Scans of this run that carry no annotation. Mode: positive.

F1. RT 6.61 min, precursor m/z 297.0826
MAIN PEAKS (15-100%): m/z 225.0410 265.0191 266.9989 267.9995 281.0503 283.0317 284.0302
OTHER PEAKS (0-15%): m/z 91.0566 191.0017 207.0323 209.0145 210.0093 212.9908 223.0273 226.0435 227.0240 228.0219 229.0010 233.7338 248.9876 249.9931 266.0187 268.9962 272.7596 282.0528 285.0088 285.0277 297.0801

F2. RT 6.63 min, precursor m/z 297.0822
MAIN PEAKS (15-100%): m/z 191.0007 207.0305 225.0439 227.0168 248.9899 265.0181 266.9974 281.0516 282.0502 283.0291 284.0335
OTHER PEAKS (0-15%): m/z 91.0565 161.0220 175.1495 192.9773 203.0321 207.0004 208.0302 209.0171 210.0169 223.0301 226.0419 228.9944 240.0268 243.0575 268.0023 268.9926 285.0322

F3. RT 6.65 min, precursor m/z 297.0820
MAIN PEAKS (15-100%): m/z 223.0626 225.0403 265.0239 266.0228 266.9980 281.0506 282.0494 283.0333 284.0272 297.0832
OTHER PEAKS (0-15%): m/z 85.0643 91.0632 133.0641 135.0695 153.1317 209.0129 210.9882 217.1700 223.0244 226.0369 229.0016 241.0203 247.0116 247.2469 268.7903 281.0830 282.1830 285.0349

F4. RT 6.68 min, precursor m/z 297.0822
MAIN PEAKS (15-100%): m/z 113.0594 123.1158 133.0633 140.9917 158.0139 165.1210 169.0312 195.0144 199.0345 207.0331 209.0216 213.1019 223.9360 225.0397 229.0795 233.0170 244.1383 247.1584 248.9870 262.0324 266.9935 267.0138 268.0281 275.1237 281.0540 282.0494 283.0277 295.2167

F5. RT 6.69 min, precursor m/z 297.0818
MAIN PEAKS (15-100%): m/z 84.9641 123.1198 133.0623 154.0747 171.1120 175.1052 177.0478 183.0847 193.0365 194.9824 197.0308 207.9830 223.1268 224.9375 236.0613 241.1123 242.0820 253.1181 257.0187 260.0796 268.0000 269.9404 272.1031 277.1978 282.0611 283.0323 292.9194 294.9468

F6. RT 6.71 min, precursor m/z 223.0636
MAIN PEAKS (15-100%): m/z 133.1021 158.9644 165.0886 177.9575 179.9627 183.1321 200.9731 207.0083 207.0428 210.0179 223.0644

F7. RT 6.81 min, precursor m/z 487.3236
MAIN PEAKS (15-100%): m/z 487.3274
OTHER PEAKS (0-15%): m/z 124.9913 157.0140 186.0149 197.0086 230.8608 333.1806 377.9322 473.0183

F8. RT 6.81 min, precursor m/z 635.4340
MAIN PEAKS (15-100%): m/z 635.4323
OTHER PEAKS (0-15%): m/z 212.8981 215.0235 221.1373 239.1160 293.1620 304.9507 323.1362 367.1949 370.8102 411.1133 429.1355 447.1506 463.2337 488.8987 500.0666 513.0624 528.2072 537.0740 545.7089 556.1719 556.5273 572.2657 602.3444 621.2465 632.3730 633.3994

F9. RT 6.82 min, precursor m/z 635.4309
MAIN PEAKS (15-100%): m/z 635.4352
OTHER PEAKS (0-15%): m/z 181.0178 251.1557 341.9232 367.1899 370.8446 445.9655 471.1342 476.7260 552.9694 569.0092 573.1484 606.1326 608.1033 632.8030 633.4302 633.4596

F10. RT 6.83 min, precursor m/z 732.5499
MAIN PEAKS (15-100%): m/z 175.1333 176.1404 195.0102 282.0863 309.2282 311.2460 349.2546 352.8755 353.9463 357.1482 391.2474 422.8196 504.4993 518.1277 521.2340 533.7067 549.0244 560.8621 595.7360 617.1934 641.2383 645.9653 661.2396 677.4549 679.4545 715.4952 715.5724 732.5492

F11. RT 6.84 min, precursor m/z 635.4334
MAIN PEAKS (15-100%): m/z 633.4172 635.4344
OTHER PEAKS (0-15%): m/z 118.9679 147.1176 163.0123 205.9151 300.9269 318.2072 339.1870 387.7086 406.9354 428.3647 435.1786 443.2885 478.0597 503.1485 521.1480 532.9892 547.3248 560.5646 570.2135 593.0432 598.1876 608.9326 614.1924 632.4849

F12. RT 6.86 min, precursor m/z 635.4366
MAIN PEAKS (15-100%): m/z 339.1815 635.4296
OTHER PEAKS (0-15%): m/z 81.0775 119.0819 176.1351 277.2102 333.1662 334.1663 340.1915 349.1473 368.2413 371.0494 422.0959 446.8316 475.1155 476.2209 501.3340 508.1837 509.1262 549.1641 549.5300 553.3600 592.3905 616.3626 629.3373 632.3992 633.4036 633.4550

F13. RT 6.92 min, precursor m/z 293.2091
MAIN PEAKS (15-100%): m/z 221.1245 230.0781 263.1357 293.2130
OTHER PEAKS (0-15%): m/z 131.0896 139.0784 147.1156 159.0283 173.0153 177.0578 193.1365 194.9852 195.0295 200.9874 201.1681 202.0824 205.1887 215.1330 226.0421 229.9974 234.0641 235.0618 235.0968 246.9118 251.0348 276.1949 279.1881 289.1037

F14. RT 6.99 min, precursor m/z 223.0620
MAIN PEAKS (15-100%): m/z 101.9478 133.0620 141.0928 167.0928 175.9901 195.0413 199.9443 200.9741 202.0086 207.0383 211.1137 213.0191

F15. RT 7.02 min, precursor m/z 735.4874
MAIN PEAKS (15-100%): m/z 735.4892
OTHER PEAKS (0-15%): m/z 262.9236 267.1565 312.1078 337.0634 363.1255 378.1248 392.9087 414.2151 423.1049 432.2721 449.6794 478.1788 511.3736 518.1194 532.1674 539.4266 582.1213 584.8467 598.7260 603.3080 654.4713 689.7505 690.9537 698.2207 716.5387 733.4245 733.4744

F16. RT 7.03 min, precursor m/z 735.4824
MAIN PEAKS (15-100%): m/z 735.4891
OTHER PEAKS (0-15%): m/z 115.0737 117.0716 291.0306 337.1011 339.0490 393.8654 404.2278 445.9757 471.2143 476.2210 506.0104 527.7007 539.1234 542.1192 546.2484 548.0912 559.1465 573.3685 574.9958 621.4207 643.2247 662.6678 689.9861 699.2214 706.2682 731.5765 733.4766

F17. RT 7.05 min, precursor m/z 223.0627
MAIN PEAKS (15-100%): m/z 105.0678 121.1000 144.0939 149.1254 150.9581 159.9484 160.0540 161.0108 165.0900 172.9497 176.9426 177.0537 197.0165 199.9987 207.0356 208.0298 216.9704 223.0640
OTHER PEAKS (0-15%): m/z 146.1527 167.1086

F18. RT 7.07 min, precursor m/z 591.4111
MAIN PEAKS (15-100%): m/z 591.4028
OTHER PEAKS (0-15%): m/z 99.0794 195.0000 195.1176 244.9283 275.2011 290.9820 300.1526 306.0118 376.9561 384.9924 395.0388 413.2854 426.8952 429.6998 451.0085 469.2502 493.9265 512.2723 517.2197 547.0406 548.0832 554.3726 584.7668 586.4523 587.4315 588.4749 589.3817

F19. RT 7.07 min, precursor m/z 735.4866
MAIN PEAKS (15-100%): m/z 735.4857
OTHER PEAKS (0-15%): m/z 113.0953 135.1177 149.0977 167.1366 188.8456 193.0606 275.2131 386.0563 393.2281 407.9367 425.2196 432.2699 504.3103 505.3358 528.6232 555.3853 556.3788 559.8788 618.4803 621.3599 677.3679 677.4587 685.3925 726.0462 733.0743 733.4626 733.5588

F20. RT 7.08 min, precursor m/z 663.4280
MAIN PEAKS (15-100%): m/z 663.4249
OTHER PEAKS (0-15%): m/z 103.0656 228.9840 260.1310 279.1850 291.1371 338.8516 366.8037 384.0429 410.8532 426.8933 457.7288 488.3218 491.4908 502.1980 505.3383 506.8088 513.4333 558.2250 568.2263 591.0280 608.5421 660.3956 661.3763 661.4429

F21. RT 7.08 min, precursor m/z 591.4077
MAIN PEAKS (15-100%): m/z 396.2064 591.4051
OTHER PEAKS (0-15%): m/z 201.0356 214.9348 260.9466 426.9716 452.1941 463.1608 481.1628 528.8505 535.1250 542.7514 545.3267 556.1130 558.3889 563.3487 588.3625

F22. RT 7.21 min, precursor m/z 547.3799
MAIN PEAKS (15-100%): m/z 547.3790
OTHER PEAKS (0-15%): m/z 178.8819 181.0716 247.9287 294.9003 341.2380 369.1000 396.1994 396.4883 419.0536 427.2547 485.2878 486.7815 525.9992 526.3850 528.9977 545.3797

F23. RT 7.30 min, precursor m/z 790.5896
MAIN PEAKS (15-100%): m/z 89.0611 117.0865 151.0758 175.1321 176.1357 275.0893 312.2930 349.2597 353.2016 359.1322 368.1148 395.1638 400.6643 405.9177 407.1830 407.2772 414.2224 444.2205 453.2437 471.4580 492.9721 529.3810 626.4335 640.2158 642.3453 658.2625 701.9930 790.5959

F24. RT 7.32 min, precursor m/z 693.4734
MAIN PEAKS (15-100%): m/z 691.4609 693.4755
OTHER PEAKS (0-15%): m/z 97.0972 249.1060 271.1156 293.2162 298.9354 303.8327 308.0141 361.1982 377.1918 379.1570 385.8294 429.3059 443.1774 460.0022 505.5354 529.3444 567.5364 595.2502 620.8703 673.4459

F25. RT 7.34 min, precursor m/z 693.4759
MAIN PEAKS (15-100%): m/z 693.4749
OTHER PEAKS (0-15%): m/z 115.0538 227.1005 227.1243 239.0068 256.9444 291.1939 322.1016 377.3075 403.2572 445.5311 455.7939 522.9793 525.3672 547.0844 550.6761 556.8917 596.2762 598.2374 604.0530 604.6049 610.9945 613.7242 669.1347 690.4136 691.3411 691.4482

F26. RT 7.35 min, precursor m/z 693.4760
MAIN PEAKS (15-100%): m/z 693.4797
OTHER PEAKS (0-15%): m/z 115.0355 117.0827 136.1098 137.1015 143.0853 176.1386 181.1306 196.0681 219.1371 220.9367 331.0580 361.1888 413.0619 415.1252 429.2180 439.3132 498.3705 508.7741 566.6874 575.2089 624.2594 624.4211 650.9419 655.1636 668.2966 689.6003 691.4733

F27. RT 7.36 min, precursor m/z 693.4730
MAIN PEAKS (15-100%): m/z 691.4550 693.4769
OTHER PEAKS (0-15%): m/z 194.0507 291.1095 322.8718 331.0065 346.8906 347.2283 357.3014 388.6539 417.1415 423.8971 431.2643 445.3051 447.0577 478.8056 503.3409 523.9963 526.4579 529.2604 564.2780 565.0769 587.0252 596.2018 598.1584 601.4911 621.0757 690.5247

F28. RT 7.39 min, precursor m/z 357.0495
MAIN PEAKS (15-100%): m/z 91.0496 97.0257 119.0839 134.1026 173.1232 190.1217 210.9828 224.0712 237.0422 241.0491 263.2324 293.1701 296.3347 302.3525 306.1237 315.8402 318.1499 318.9671 324.9886 328.1109 333.2992 334.0487 337.1043 341.0187 341.2491 355.0840 355.1892 357.0504

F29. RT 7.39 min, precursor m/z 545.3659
MAIN PEAKS (15-100%): m/z 499.2119 545.3641
OTHER PEAKS (0-15%): m/z 107.0802 175.1330 203.9829 239.0362 344.1445 351.1660 360.0331 395.9739 400.9762 417.8936 434.1085 446.2782 491.0392 493.1651 498.4739 507.4949

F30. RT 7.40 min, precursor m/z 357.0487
MAIN PEAKS (15-100%): m/z 91.0539 108.0867 138.0942 150.9739 185.1085 196.0757 203.1024 228.0725 232.0016 234.0552 234.9324 235.0766 237.9767 245.2144 248.0802 252.9963 264.8901 267.0100 272.9256 298.2380 313.9109 317.1115 319.0923 330.1435 334.9730 339.1317 343.0043 349.1587

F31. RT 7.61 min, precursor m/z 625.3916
MAIN PEAKS (15-100%): m/z 622.0346 625.3942
OTHER PEAKS (0-15%): m/z 87.0809 133.0880 141.0548 145.1248 172.9564 186.1040 221.9639 225.0437 243.9367 254.9350 291.2341 311.9686 320.1064 393.0937 404.7632 438.4802 455.9971 482.2165 483.5894 505.1639 534.4609 539.9948 558.0162 622.3830 622.4450 623.0181

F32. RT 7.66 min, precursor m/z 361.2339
MAIN PEAKS (15-100%): m/z 361.2392
OTHER PEAKS (0-15%): m/z 287.9135 308.1846 342.0107 359.2544

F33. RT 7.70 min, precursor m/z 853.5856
MAIN PEAKS (15-100%): m/z 853.5894
OTHER PEAKS (0-15%): m/z 137.0942 216.0685 250.9199 255.1606 275.2007 313.2695 347.9896 361.2318 395.2178 419.1944 433.8001 461.1401 513.1046 534.3400 553.2457 563.3860 602.4578 630.6367 663.4142 795.5339 807.9435 807.9981 808.9803 819.8281 849.6447 850.0535 851.0698

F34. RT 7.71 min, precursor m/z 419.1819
MAIN PEAKS (15-100%): m/z 419.1842
OTHER PEAKS (0-15%): m/z 132.0811 163.1010 194.1503 218.8959 222.0069 233.1716 235.1311 247.0877 297.0355 304.0808 307.0322 317.0090 331.9482 335.8534 340.9197 348.1435 361.2347 364.1422 365.1479 366.0045 369.1536 383.1600 386.7849 393.8695 401.2605 405.2173 415.8827

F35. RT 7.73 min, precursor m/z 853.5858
MAIN PEAKS (15-100%): m/z 853.5864
OTHER PEAKS (0-15%): m/z 117.0946 139.0736 175.9715 247.9338 291.0105 329.0362 349.2446 357.9264 367.2190 430.5204 497.0858 512.8837 515.9534 611.2742 626.3278 639.0224 652.7159 671.1714 698.1372 717.9354 724.1190 752.2134 808.0009 809.0530 839.8714 848.6495 850.6581

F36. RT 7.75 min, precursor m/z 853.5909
MAIN PEAKS (15-100%): m/z 853.5876
OTHER PEAKS (0-15%): m/z 117.0883 177.1477 239.8824 243.9359 245.9329 259.1593 291.2195 298.8951 357.9258 389.3155 449.9179 451.9449 461.2100 513.9475 527.0390 542.3881 602.7827 617.3937 621.4098 625.4365 675.9296 694.1680 727.2719 737.9395 808.0042 850.0396 850.6404

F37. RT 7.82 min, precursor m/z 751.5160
MAIN PEAKS (15-100%): m/z 267.1584 749.5107 751.5150
OTHER PEAKS (0-15%): m/z 127.0800 160.0859 193.1200 200.9823 231.0984 251.1278 287.1821 295.1295 313.2744 344.0486 368.8845 377.8925 401.2461 406.0810 409.2999 466.1985 473.9577 480.3001 486.8188 519.3466 523.1097 530.2054 535.9468 702.0333 749.5740

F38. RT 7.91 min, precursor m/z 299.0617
MAIN PEAKS (15-100%): m/z 299.0596
OTHER PEAKS (0-15%): m/z 98.9769 102.0614 105.0325 117.9629 137.1339 154.0918 173.0993 189.1642 191.1106 217.1457 225.0476 233.9399 241.2022 250.9276 253.0738 266.9969 268.9945 271.0847 271.9579 274.1198 279.0131 279.0511 281.0496 283.0154 284.0375 285.0015 287.0896

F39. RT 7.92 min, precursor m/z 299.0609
MAIN PEAKS (15-100%): m/z 266.1176 281.0558 282.0519 283.0343 299.0591
OTHER PEAKS (0-15%): m/z 99.9862 124.1190 149.0253 178.9690 185.1369 191.8652 196.9320 196.9884 204.0679 214.9531 227.0153 244.9602 245.1785 257.1350 265.0199 275.0896 275.1197 279.1075 285.0049 285.1049 286.0889 291.1850 296.9445

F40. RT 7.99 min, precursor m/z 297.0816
MAIN PEAKS (15-100%): m/z 190.9969 209.0094 221.0174 225.0371 230.0029 248.9871 265.0226 267.0014 281.0533 282.0540 283.0242 284.0351
OTHER PEAKS (0-15%): m/z 105.0288 118.9978 191.9829 192.9890 210.0078 210.9896 213.0287 223.0261 226.0392 227.0147 238.9601 247.0054 249.9846 266.0548 267.9974 282.1383

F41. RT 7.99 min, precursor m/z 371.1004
MAIN PEAKS (15-100%): m/z 91.0583 225.0463 266.9945 267.9959 285.0111 287.0096 299.0710 301.0745 355.0714
OTHER PEAKS (0-15%): m/z 75.0422 109.0995 203.0210 223.1703 224.0550 227.0191 227.0392 227.0777 240.9843 268.9852 280.9189 284.0365 285.9944 288.0054 292.9597 355.0274 357.0632 358.0666 371.1025

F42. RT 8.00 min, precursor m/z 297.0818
MAIN PEAKS (15-100%): m/z 91.0607 207.0356 225.0395 248.9912 265.0206 267.0000 268.0016 281.0466 283.0302 284.0281 285.0333
OTHER PEAKS (0-15%): m/z 95.0869 99.0847 177.0146 190.9968 209.0030 209.0376 210.9925 220.9895 221.0112 222.9337 223.0394 227.0152 227.0471 268.9893 279.2368 282.0484 297.0841

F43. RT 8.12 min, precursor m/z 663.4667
MAIN PEAKS (15-100%): m/z 663.4636
OTHER PEAKS (0-15%): m/z 77.0390 115.0710 135.0787 159.1376 173.1294 183.0422 199.0352 201.1271 248.8816 251.9413 283.1704 314.8820 336.9336 389.2874 413.0329 449.3004 466.8325 506.9731 522.1794 526.4286 527.6194 549.3614 555.6367 574.1522 626.5080 640.3442 661.4531

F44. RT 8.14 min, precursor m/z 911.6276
MAIN PEAKS (15-100%): m/z 911.6283
OTHER PEAKS (0-15%): m/z 146.9930 160.0333 180.8750 263.2373 284.1251 383.1678 411.0841 456.7685 476.1300 477.1931 545.2731 591.2827 609.3192 659.4302 700.9456 715.2986 752.3816 781.9847 793.3060 802.9756 819.3327 865.9489 867.0105 881.5519 889.8604 908.7442 909.2797

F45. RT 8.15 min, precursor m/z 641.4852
MAIN PEAKS (15-100%): m/z 101.0947 639.4059
OTHER PEAKS (0-15%): m/z 116.0001 117.0934 135.0980 159.1343 175.1438 176.1256 185.0108 215.0897 233.1583 244.9660 256.0922 289.0621 291.2134 295.0315 331.1927 347.1674 365.1357 367.1757 380.9453 438.7233 446.8098 478.8036 499.3163 553.2900 595.0952 634.7140

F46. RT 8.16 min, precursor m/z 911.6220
MAIN PEAKS (15-100%): m/z 911.6241
OTHER PEAKS (0-15%): m/z 175.1326 233.0332 292.8249 303.0217 316.9650 329.2522 395.0222 407.3021 408.2920 457.9185 482.1665 497.1877 561.9467 563.3223 583.2396 588.2566 610.6577 671.3607 675.1950 684.1378 751.0668 823.3397 835.6462 890.6348 891.5079 903.9139 909.6849

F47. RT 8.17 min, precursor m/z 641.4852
MAIN PEAKS (15-100%): m/z 639.4026
OTHER PEAKS (0-15%): m/z 99.0791 117.0874 135.1125 147.0895 159.1262 173.1442 199.1049 271.1609 279.9128 308.9463 333.1700 349.2663 376.2409 430.2302 434.9279 447.1792 495.1617 506.2107 515.3846 516.9224 538.2599 548.2356 553.6144 556.5094 571.2529 575.0374 639.3483

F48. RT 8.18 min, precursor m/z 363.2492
MAIN PEAKS (15-100%): m/z 221.1083 363.2506
OTHER PEAKS (0-15%): m/z 123.1138 125.0419 141.9558 149.0431 155.9744 168.0336 185.1264 215.8873 229.0400 271.0859 273.0753 276.1310 279.1967 281.1546 301.1273 310.7517 312.7236 313.1090 320.6548 336.8464 337.2602 346.0700 346.2713 349.9257 354.3355 361.2351

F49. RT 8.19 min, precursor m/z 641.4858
MAIN PEAKS (15-100%): m/z 117.0889 291.2128 639.4127
OTHER PEAKS (0-15%): m/z 97.0520 101.0919 154.0145 159.1432 175.1277 206.9893 231.0092 233.0604 233.1647 240.0256 256.1913 259.1145 280.2150 299.8347 380.4440 421.2265 479.0861 538.3900 553.3136 580.3199 584.7179 610.9993 622.2778 639.1384 639.4838

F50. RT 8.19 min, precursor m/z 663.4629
MAIN PEAKS (15-100%): m/z 663.4643
OTHER PEAKS (0-15%): m/z 127.1479 158.9239 197.0198 240.1584 309.7466 371.2225 373.2526 400.1029 409.9986 413.2313 433.1914 445.1778 447.3015 469.7048 476.1796 487.3309 495.5652 503.3808 513.1755 546.8416 554.7037 566.1687 601.3784 615.9646 625.6484 648.8055 661.1337

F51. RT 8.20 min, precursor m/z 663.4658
MAIN PEAKS (15-100%): m/z 663.4637
OTHER PEAKS (0-15%): m/z 134.9212 234.1849 251.0783 264.8604 310.1923 337.9946 361.0859 374.1707 377.8894 402.1355 427.1740 448.7658 475.2173 494.1893 503.1540 505.3659 518.1168 566.8063 587.2445 597.0983 628.4942 659.3363 660.5018 661.4183

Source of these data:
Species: Citrus sinensis
Acquired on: maXis 4G
Strain: Valencia orange
Material: leaf
Extract: ethanol
Project: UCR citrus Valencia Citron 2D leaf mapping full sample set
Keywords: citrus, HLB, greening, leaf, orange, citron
